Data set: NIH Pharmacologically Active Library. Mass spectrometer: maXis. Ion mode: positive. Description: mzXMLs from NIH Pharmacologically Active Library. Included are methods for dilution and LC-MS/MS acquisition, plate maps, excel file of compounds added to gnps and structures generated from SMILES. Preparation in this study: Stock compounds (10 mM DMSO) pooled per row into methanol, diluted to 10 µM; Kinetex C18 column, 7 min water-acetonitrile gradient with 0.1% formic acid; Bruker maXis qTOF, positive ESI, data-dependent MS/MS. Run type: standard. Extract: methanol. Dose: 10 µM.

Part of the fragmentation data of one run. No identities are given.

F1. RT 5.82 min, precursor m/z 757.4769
Peak m/z = 158.964 191.955 263.086 269.128 375.224 405.236 407.178 585.301 592.827 624.788 651.377 679.007 711.983 757.472
rel_int = 13.7 13.7 16.5 15.1 15.8 14.1 14.4 18.9 14.8 17.5 14.4 15.5 15.8 100.0

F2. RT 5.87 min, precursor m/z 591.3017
Peak m/z = 63.935 85.952 181.076 200.061 206.147 214.048 285.987 291.146 292.155 307.143 307.664 308.147 404.151 450.464
rel_int = 8.2 7.4 7.7 9.1 11.5 7.2 6.6 6.7 7.5 100.0 8.2 20.7 6.4 8.5

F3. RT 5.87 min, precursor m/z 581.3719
Peak m/z = 132.090 155.065 172.103 183.101 186.089 201.103 240.072 299.019 323.227 402.109 478.017 535.071 579.212 581.369
rel_int = 8.0 9.1 7.3 7.8 7.0 7.7 7.0 7.3 7.0 6.9 8.8 8.0 9.2 100.0

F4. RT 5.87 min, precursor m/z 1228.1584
Peak m/z = 250.139 307.144 307.193 308.144 309.145 311.197 326.161 494.191 751.305 798.650 812.920 854.390 943.997 994.203
rel_int = 14.9 100.0 13.0 31.0 11.9 13.0 11.7 12.2 11.9 12.5 13.0 12.2 13.5 13.8

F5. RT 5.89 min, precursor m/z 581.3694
Peak m/z = 142.062 216.100 269.193 313.786 316.177 339.929 351.848 353.148 381.239 470.255 509.272 517.859 579.331 581.364
rel_int = 23.0 21.5 23.6 22.5 25.1 23.6 26.7 25.7 23.0 30.4 34.0 24.6 23.6 100.0

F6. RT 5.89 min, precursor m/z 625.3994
Peak m/z = 91.983 183.109 185.113 243.116 301.139 357.161 394.380 404.019 554.286 564.396 615.688 622.435 623.784 625.392
rel_int = 27.1 21.4 20.3 19.3 32.3 23.4 26.0 24.5 21.4 22.9 21.9 31.2 21.9 100.0

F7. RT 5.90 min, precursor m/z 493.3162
Peak m/z = 112.050 127.034 137.089 201.101 204.027 214.926 222.161 228.073 341.027 366.036 397.660 418.679 460.347 493.312
rel_int = 11.7 11.7 10.1 9.5 9.7 9.3 9.9 9.9 9.3 10.1 9.1 9.1 10.1 100.0

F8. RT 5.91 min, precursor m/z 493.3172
Peak m/z = 113.967 135.002 141.049 142.058 142.078 171.067 211.086 243.124 257.984 274.895 288.178 365.130 446.188 493.313
rel_int = 14.1 15.4 12.8 15.7 14.9 13.0 12.2 22.6 14.1 12.8 12.2 12.2 18.6 100.0

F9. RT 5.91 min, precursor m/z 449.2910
Peak m/z = 97.104 189.164 196.116 206.016 222.974 240.977 261.175 278.879 308.995 351.133 357.816 379.198 406.162 449.287
rel_int = 13.2 17.9 15.4 13.9 16.8 14.6 14.6 16.4 15.0 23.9 13.2 13.9 18.2 100.0

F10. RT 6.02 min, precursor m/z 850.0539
Peak m/z = 133.103 199.107 205.048 206.087 238.951 384.190 447.903 451.964 627.049 665.759 675.958 808.004 808.985 810.799
rel_int = 33.8 34.5 33.8 31.0 33.1 40.8 31.0 40.1 32.4 31.7 40.1 100.0 50.0 31.7

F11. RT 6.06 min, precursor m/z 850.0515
Peak m/z = 112.967 149.956 175.996 197.943 252.983 294.746 317.931 471.961 513.850 561.256 804.859 807.996 808.092 846.542
rel_int = 24.0 38.3 30.9 25.7 23.4 25.1 24.0 32.0 24.0 26.3 24.0 100.0 27.4 25.1

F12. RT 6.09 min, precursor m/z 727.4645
Peak m/z = 94.071 271.136 287.142 301.143 316.177 329.179 335.134 373.156 417.308 584.853 590.440 685.428 724.908 727.458
rel_int = 32.9 22.8 27.0 24.0 27.0 23.4 27.0 27.5 27.0 28.1 24.0 25.1 24.0 100.0

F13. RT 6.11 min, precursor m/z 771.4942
Peak m/z = 198.125 199.095 200.103 206.156 261.133 322.136 326.017 327.225 366.161 414.260 460.192 509.658 583.535 759.187
rel_int = 78.5 78.5 74.5 78.5 86.3 88.3 78.5 100.0 78.5 92.2 86.3 76.5 76.5 88.3

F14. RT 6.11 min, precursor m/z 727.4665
Peak m/z = 184.107 243.119 250.971 252.907 264.952 299.184 303.135 442.896 472.394 483.874 674.316 686.418 720.371 727.463
rel_int = 9.4 12.4 10.1 10.6 9.9 9.6 11.9 9.6 9.9 10.1 9.9 9.9 16.2 100.0

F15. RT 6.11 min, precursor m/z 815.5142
Peak m/z = 175.031 216.923 218.077 251.125 371.161 376.868 385.858 478.294 537.406 541.739 589.729 592.144 601.010 608.784
rel_int = 77.5 66.2 62.0 67.6 62.0 66.2 63.4 70.4 100.0 63.4 64.8 67.6 74.7 70.4

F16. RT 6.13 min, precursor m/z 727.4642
Peak m/z = 53.920 105.971 148.081 184.107 201.101 301.151 327.845 372.265 389.389 397.200 435.208 479.258 507.273 727.461
rel_int = 8.9 6.3 7.0 6.2 6.6 6.8 7.5 6.0 6.6 7.1 8.3 7.5 6.6 100.0

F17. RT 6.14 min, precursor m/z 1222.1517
Peak m/z = 245.066 267.931 301.140 302.143 303.149 319.161 359.180 478.958 542.110 675.574 721.387 769.637 800.378 822.288
rel_int = 12.4 9.1 100.0 16.6 9.5 12.1 9.3 11.7 9.1 10.6 10.2 10.6 13.7 9.3

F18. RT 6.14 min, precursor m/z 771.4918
Peak m/z = 147.087 183.104 190.967 248.926 255.036 261.178 265.146 302.156 359.965 413.224 454.206 517.303 536.720 767.540
rel_int = 100.0 65.8 56.2 61.6 54.8 76.7 56.2 57.5 60.3 56.2 58.9 56.2 58.9 56.2

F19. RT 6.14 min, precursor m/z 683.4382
Peak m/z = 71.976 127.034 132.081 214.122 216.092 221.138 289.135 301.147 345.016 387.177 597.307 597.346 598.325 683.432
rel_int = 5.8 6.7 7.1 6.2 6.4 5.9 6.3 6.6 6.7 8.1 9.0 6.4 10.9 100.0

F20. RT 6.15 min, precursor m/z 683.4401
Peak m/z = 75.063 99.999 123.121 142.059 199.095 200.101 243.123 262.118 331.179 440.205 463.248 597.328 680.491 683.436
rel_int = 5.3 4.8 4.7 4.7 7.8 5.9 5.5 5.0 4.8 5.1 5.1 8.2 5.4 100.0

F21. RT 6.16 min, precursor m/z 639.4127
Peak m/z = 156.079 199.094 221.144 240.146 243.119 246.142 287.152 300.708 367.362 391.191 519.287 545.535 553.297 639.404
rel_int = 5.6 7.1 5.5 6.0 6.3 6.8 9.9 6.0 6.8 7.2 6.4 6.1 8.5 100.0

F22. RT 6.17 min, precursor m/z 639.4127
Peak m/z = 155.067 156.078 171.063 199.095 215.087 221.140 259.117 287.144 301.134 376.198 391.189 553.301 554.301 639.408
rel_int = 4.7 6.2 7.5 5.0 4.9 6.4 6.2 5.8 5.9 5.7 5.1 10.9 6.1 100.0

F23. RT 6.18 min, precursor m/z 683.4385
Peak m/z = 132.044 133.073 189.123 243.126 244.838 261.056 273.139 352.083 368.190 386.221 475.292 509.362 622.373 683.429
rel_int = 18.8 19.6 16.4 34.4 19.2 22.0 22.8 16.4 16.4 18.8 18.8 18.0 19.6 100.0

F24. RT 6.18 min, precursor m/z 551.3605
Peak m/z = 115.963 117.058 117.962 156.074 168.937 217.889 243.107 255.017 324.868 361.946 465.256 466.249 509.869 551.354
rel_int = 8.4 9.8 8.8 8.8 9.2 8.6 8.8 8.8 9.6 9.2 13.0 17.7 9.2 100.0

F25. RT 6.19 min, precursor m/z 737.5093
Peak m/z = 140.078 215.910 242.084 274.173 283.262 285.159 396.279 406.262 551.791 591.587 598.651 601.737 734.963 735.487
rel_int = 75.5 59.7 87.7 61.4 82.4 66.6 59.7 63.2 70.2 100.0 63.2 61.4 98.2 70.2

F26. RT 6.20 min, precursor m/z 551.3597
Peak m/z = 70.032 111.045 115.963 186.083 188.068 215.089 287.148 303.148 361.019 394.076 425.223 460.129 465.242 551.355
rel_int = 6.2 9.2 10.5 7.0 9.7 8.8 10.0 7.2 6.4 6.2 9.7 6.3 19.4 100.0

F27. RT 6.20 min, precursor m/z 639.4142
Peak m/z = 142.929 171.065 186.087 204.183 243.132 287.149 293.197 303.142 309.174 309.748 371.164 427.209 463.289 488.979
rel_int = 100.0 77.7 88.9 82.5 90.5 73.0 68.2 73.0 69.8 71.4 85.7 74.6 76.2 77.7

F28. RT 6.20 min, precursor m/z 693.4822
Peak m/z = 147.080 172.077 176.047 301.138 301.945 354.889 435.941 444.061 481.273 493.846 525.285 546.339 631.282 693.477
rel_int = 9.4 9.0 10.2 9.4 10.0 9.6 8.4 10.0 9.6 10.4 23.9 9.0 10.6 100.0

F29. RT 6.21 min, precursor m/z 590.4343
Peak m/z = 149.097 174.066 190.101 216.906 231.055 246.179 247.211 292.247 303.146 410.235 421.253 439.489 527.250 588.391
rel_int = 58.6 72.9 67.1 81.4 62.8 62.8 100.0 62.8 61.4 57.1 60.0 64.3 61.4 74.3

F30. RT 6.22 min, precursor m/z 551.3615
Peak m/z = 73.991 111.042 127.038 142.063 156.076 199.094 209.164 215.093 303.143 425.198 431.932 465.250 466.253 551.356
rel_int = 7.3 8.3 14.3 7.7 9.4 13.3 5.2 10.9 6.9 7.2 7.5 27.6 6.3 100.0

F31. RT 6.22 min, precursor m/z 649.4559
Peak m/z = 195.985 263.848 279.165 365.153 382.783 432.114 433.829 485.263 506.119 527.487 570.531 586.881 604.396 649.449
rel_int = 6.2 5.8 5.8 6.6 5.8 6.8 5.8 5.8 6.1 6.8 5.8 7.6 6.1 100.0

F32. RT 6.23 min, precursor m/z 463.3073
Peak m/z = 129.992 134.092 174.103 195.927 207.028 217.076 251.144 295.197 301.160 310.961 315.187 368.710 375.197 463.303
rel_int = 15.3 17.8 13.8 12.3 11.7 12.6 15.0 15.6 12.0 12.6 16.0 13.8 12.6 100.0

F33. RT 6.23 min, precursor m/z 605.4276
Peak m/z = 198.972 222.918 231.158 233.166 242.214 315.194 339.980 345.167 349.060 375.189 376.292 423.183 486.395 605.421
rel_int = 5.4 7.3 5.2 5.2 6.3 28.1 5.7 5.6 5.2 5.2 6.5 5.3 5.6 100.0

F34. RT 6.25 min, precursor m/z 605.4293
Peak m/z = 103.059 312.145 315.192 353.208 354.852 398.883 437.232 448.944 459.796 515.679 516.221 533.244 588.898 605.422
rel_int = 9.2 9.5 11.0 7.6 6.5 8.2 6.3 6.3 7.8 6.6 6.3 6.3 6.5 100.0

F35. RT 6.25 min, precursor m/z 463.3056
Peak m/z = 116.976 156.076 157.048 185.121 212.145 215.098 258.938 337.165 339.184 375.228 377.184 401.156 435.143 463.304
rel_int = 9.8 10.3 13.2 9.8 9.6 12.3 10.7 14.7 9.6 10.3 12.1 11.4 10.3 100.0

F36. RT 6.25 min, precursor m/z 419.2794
Peak m/z = 127.041 128.061 149.031 181.044 217.155 218.930 221.049 303.909 313.222 354.885 377.189 392.158 398.938 419.274
rel_int = 14.1 22.9 23.4 14.5 20.7 20.3 15.0 16.7 17.2 18.5 18.1 18.9 15.0 100.0

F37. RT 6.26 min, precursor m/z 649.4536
Peak m/z = 115.058 147.041 147.082 172.083 173.094 175.100 178.083 197.099 267.166 277.157 278.165 279.176 295.167 305.148
rel_int = 32.3 37.6 75.3 38.7 98.4 30.6 34.9 50.5 29.6 100.0 37.1 31.7 87.6 30.6

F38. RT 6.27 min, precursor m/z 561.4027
Peak m/z = 143.105 155.001 157.100 210.872 258.074 270.939 343.911 345.944 358.818 371.158 391.264 394.206 456.890 561.395
rel_int = 6.6 5.6 6.7 6.3 6.8 5.9 6.9 6.0 5.8 6.4 5.8 5.8 5.9 100.0

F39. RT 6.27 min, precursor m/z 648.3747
Peak m/z = 121.067 147.078 171.082 173.101 187.114 192.079 223.117 239.145 267.173 268.184 277.157 278.167 295.173 308.203
rel_int = 38.0 80.0 70.8 51.2 34.0 32.0 35.2 28.8 59.2 29.2 80.4 30.0 100.0 32.4

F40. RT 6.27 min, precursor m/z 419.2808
Peak m/z = 129.020 140.911 146.099 149.027 189.125 197.060 211.989 233.056 268.204 281.087 294.910 347.155 381.231 419.277
rel_int = 12.0 19.1 19.8 15.9 11.7 16.6 17.3 13.1 13.8 13.4 11.7 15.9 11.7 100.0

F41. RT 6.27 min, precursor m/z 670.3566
Peak m/z = 143.112 185.075 185.213 336.872 369.264 390.190 408.154 419.250 439.218 451.122 577.015 640.317 656.323 670.351
rel_int = 20.4 14.4 13.1 13.1 16.0 14.1 16.3 15.0 14.4 15.0 13.4 14.7 23.6 100.0

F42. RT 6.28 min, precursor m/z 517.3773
Peak m/z = 119.132 170.813 184.896 244.160 250.902 267.901 344.317 345.927 349.173 353.896 379.380 385.150 398.775 517.370
rel_int = 6.3 6.3 6.1 5.8 6.9 7.3 7.3 6.4 11.7 6.6 7.0 8.5 5.8 100.0

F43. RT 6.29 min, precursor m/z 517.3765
Peak m/z = 122.081 132.008 132.988 148.081 177.099 183.055 262.144 274.209 283.923 315.127 333.705 417.097 430.717 468.513
rel_int = 100.0 78.1 71.9 68.8 73.4 70.3 92.2 79.7 89.1 85.9 73.4 75.0 81.2 70.3

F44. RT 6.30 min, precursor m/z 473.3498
Peak m/z = 106.079 117.069 117.953 171.138 173.875 183.025 237.090 239.909 246.173 301.219 403.223 428.040 441.256 473.344
rel_int = 9.0 8.4 7.3 7.8 12.3 7.5 9.7 8.2 11.2 7.6 7.3 7.6 7.8 100.0

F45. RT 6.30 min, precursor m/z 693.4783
Peak m/z = 235.041 293.234 312.856 348.176 363.204 419.160 435.048 530.595 559.329 647.426 674.761 677.245 691.443 693.473
rel_int = 8.6 7.9 10.0 7.7 11.3 7.7 11.9 7.9 10.0 8.4 8.0 9.0 8.0 100.0

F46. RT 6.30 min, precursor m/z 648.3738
Peak m/z = 163.088 173.102 204.963 250.161 312.954 340.189 341.207 371.156 373.175 408.222 448.286 580.692 641.832 645.493
rel_int = 72.1 72.1 100.0 72.1 67.2 82.0 67.2 73.8 95.1 73.8 72.1 68.8 77.1 68.8

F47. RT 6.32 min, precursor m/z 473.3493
Peak m/z = 72.908 76.075 107.090 245.141 249.287 263.900 282.169 294.056 318.677 369.142 392.927 423.945 466.031 473.348
rel_int = 17.5 16.8 26.1 16.8 16.0 15.7 15.7 16.4 18.7 21.3 18.3 17.5 17.9 100.0

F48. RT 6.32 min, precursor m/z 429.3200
Peak m/z = 57.024 98.979 167.080 190.126 198.134 201.163 242.146 260.161 300.784 311.313 326.257 367.149 383.184 429.320
rel_int = 11.4 13.5 11.4 9.6 9.3 11.1 10.9 9.8 9.3 9.3 9.3 10.9 9.3 100.0

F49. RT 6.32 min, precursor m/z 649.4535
Peak m/z = 133.080 192.140 223.146 248.151 250.180 277.899 311.151 364.822 376.914 389.251 521.944 605.385 615.880 649.450
rel_int = 11.6 15.0 15.6 10.3 12.9 11.6 10.6 10.6 15.6 11.3 10.8 13.2 16.1 100.0

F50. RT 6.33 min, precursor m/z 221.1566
Peak m/z = 92.064 104.066 105.074 109.104 116.931 121.106 123.128 125.094 133.105 135.120 137.097 138.099 141.079 143.081
rel_int = 40.6 46.5 100.0 52.5 45.6 51.5 59.4 38.6 46.5 64.4 43.6 45.6 63.4 45.6

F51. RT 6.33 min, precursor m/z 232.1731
Peak m/z = 127.056 143.076 146.098 156.079 174.127 187.100 189.147 193.071 202.124 207.085 207.111 216.139 217.147 232.170
rel_int = 20.3 15.6 16.5 21.1 20.7 18.6 16.5 19.0 35.9 20.7 22.8 87.4 81.4 100.0

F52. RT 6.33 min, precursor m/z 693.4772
Peak m/z = 149.097 172.965 278.876 293.163 311.386 329.169 377.328 403.803 412.799 424.273 476.499 509.438 691.909 693.478
rel_int = 32.5 39.7 33.3 34.1 47.6 36.5 42.8 30.2 32.5 39.7 43.7 31.0 31.0 100.0

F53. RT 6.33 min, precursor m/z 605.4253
Peak m/z = 157.087 175.912 222.107 245.923 321.158 327.052 356.082 459.122 479.266 498.198 557.791 581.134 603.418 605.422
rel_int = 7.1 7.1 8.8 8.6 8.1 6.6 6.6 6.6 6.6 6.5 8.4 6.8 8.1 100.0

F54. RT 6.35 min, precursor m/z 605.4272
Peak m/z = 241.873 245.169 258.826 301.156 312.866 322.175 337.244 449.247 469.125 469.728 505.747 532.265 561.430 605.423
rel_int = 8.8 9.5 8.8 10.6 9.0 9.7 9.9 10.1 8.8 10.8 8.8 9.3 8.8 100.0

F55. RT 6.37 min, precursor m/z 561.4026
Peak m/z = 133.085 135.092 161.063 217.064 226.866 324.828 324.953 333.796 339.170 343.295 367.942 464.159 509.325 531.398
rel_int = 100.0 80.4 96.1 98.0 78.4 80.4 72.5 72.5 86.2 92.2 88.2 80.4 72.5 92.2

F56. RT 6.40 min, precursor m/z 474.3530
Peak m/z = 116.147 170.018 206.150 212.871 239.884 293.173 294.039 318.972 369.150 386.382 387.134 400.331 406.170 474.346
rel_int = 16.9 18.8 15.3 15.0 16.2 15.6 16.6 14.3 14.3 15.0 16.2 19.7 15.9 100.0

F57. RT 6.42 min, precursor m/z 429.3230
Peak m/z = 119.087 151.065 157.924 181.893 214.157 253.151 270.164 311.288 312.310 317.169 412.084 412.254 427.246 429.318
rel_int = 8.2 7.5 8.6 8.4 8.6 9.1 8.6 6.8 7.0 7.0 7.3 8.0 7.2 100.0

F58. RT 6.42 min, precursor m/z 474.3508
Peak m/z = 137.065 145.846 158.069 181.086 197.787 211.980 266.152 303.825 323.889 332.227 394.866 420.204 472.247 472.762
rel_int = 65.4 100.0 89.0 72.7 85.5 81.8 90.9 80.0 89.0 65.4 76.3 65.4 70.9 80.0

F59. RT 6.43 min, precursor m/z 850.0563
Peak m/z = 167.932 226.950 267.989 296.173 299.921 345.200 425.208 584.131 594.150 675.990 679.075 808.001 808.969 809.010
rel_int = 19.4 24.0 25.3 24.0 24.9 24.9 20.7 24.0 20.7 32.7 22.1 100.0 26.3 35.9

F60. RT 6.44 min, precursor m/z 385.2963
Peak m/z = 108.850 153.050 160.118 180.153 181.052 182.049 196.119 287.243 300.980 357.673 359.259 383.188 383.266 385.294
rel_int = 9.7 14.3 11.8 12.3 11.8 9.7 9.2 8.4 9.2 9.2 12.8 12.3 10.7 100.0
